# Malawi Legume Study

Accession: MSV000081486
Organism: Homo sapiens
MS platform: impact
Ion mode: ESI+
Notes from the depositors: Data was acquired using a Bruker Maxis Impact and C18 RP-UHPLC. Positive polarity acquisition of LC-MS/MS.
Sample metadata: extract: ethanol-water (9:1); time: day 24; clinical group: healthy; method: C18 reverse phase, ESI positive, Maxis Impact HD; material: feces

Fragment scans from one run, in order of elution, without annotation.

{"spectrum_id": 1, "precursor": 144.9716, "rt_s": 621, "mz_array": [98.9552,121.9173,121.9661,122.9684,123.9636,131.9622], "intensity_array": [0.01,0.01,1.00,0.02,0.03,0.10]}

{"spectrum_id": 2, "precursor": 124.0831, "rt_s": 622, "mz_array": [83.0617,105.9569,124.0868], "intensity_array": [0.01,0.01,1.00]}

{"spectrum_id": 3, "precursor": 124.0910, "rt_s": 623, "mz_array": [83.0593,84.0557,121.9660], "intensity_array": [1.00,0.55,0.38]}

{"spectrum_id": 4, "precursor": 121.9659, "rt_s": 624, "mz_array": [110.3890,121.9648], "intensity_array": [0.08,1.00]}

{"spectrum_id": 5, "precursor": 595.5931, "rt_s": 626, "mz_array": [90.9779,158.9659,214.1308,226.9528,258.8774,294.9401,300.9651,362.9238,430.9043,504.9333], "intensity_array": [0.58,0.49,0.12,1.00,0.13,0.14,0.12,0.43,0.13,0.12]}

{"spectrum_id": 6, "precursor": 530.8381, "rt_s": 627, "mz_array": [90.9756,158.9629,195.9681,226.9079,226.9501,294.6753,362.9233,465.2335,466.9163,528.9576], "intensity_array": [0.17,0.38,0.04,0.05,1.00,0.04,0.05,0.03,0.04,0.06]}

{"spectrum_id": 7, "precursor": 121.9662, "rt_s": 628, "mz_array": [121.9407,121.9654,122.0619,122.0973], "intensity_array": [0.09,1.00,0.12,0.19]}
